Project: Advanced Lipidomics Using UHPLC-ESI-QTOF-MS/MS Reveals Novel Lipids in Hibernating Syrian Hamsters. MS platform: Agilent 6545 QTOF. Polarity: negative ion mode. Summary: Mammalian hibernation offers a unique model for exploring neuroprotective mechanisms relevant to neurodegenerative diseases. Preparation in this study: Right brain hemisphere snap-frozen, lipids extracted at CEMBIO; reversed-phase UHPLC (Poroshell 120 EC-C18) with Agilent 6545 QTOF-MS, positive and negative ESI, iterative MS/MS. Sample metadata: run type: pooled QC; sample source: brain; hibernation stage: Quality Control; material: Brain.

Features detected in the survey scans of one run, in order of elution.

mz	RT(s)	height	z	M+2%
613.540	214	4.5e3	1	-
608.392	214	3.0e3	1	-
459.236	214	1.0e3	-	-
465.307	215	5.0e3	-	-
435.287	215	3.7e3	1	-
439.305	215	1.7e3	1	-
556.340	216	1.1e3	1	-
405.252	216	9.0e2	-	-
410.326	216	7.7e2	-	-
373.307	216	2.6e3	-	-
176.949	217	1.0e3	-	-
170.968	217	9.2e2	-	-
397.295	218	1.3e3	-	-
752.333	219	9.7e2	-	-
588.327	219	2.0e3	1	-
670.330	219	1.4e3	1	-
1006.009	220	1.3e3	-	-
391.261	221	1.7e3	1	33
424.306	221	8.2e2	-	-
514.323	221	7.6e2	-	-
375.291	221	2.0e3	1	-
449.287	221	9.7e2	-	-
611.524	222	7.9e2	-	-
297.275	222	1.2e3	-	-
158.938	222	9.1e2	-	-
593.019	223	1.4e3	-	-
469.022	223	1.3e3	-	-
149.978	224	2.3e3	-	-
174.953	224	7.7e2	-	-
399.321	226	1.5e3	1	-
185.944	226	9.4e2	-	-
143.991	226	1.7e3	-	-
154.947	227	1.0e3	-	-
551.011	227	8.3e2	-	-
146.966	227	2.4e3	-	-
200.892	227	1.2e3	-	-
401.239	228	8.0e2	-	-
169.983	229	9.5e2	-	-
383.295	230	1.3e3	-	-
469.006	231	1.1e3	-	-
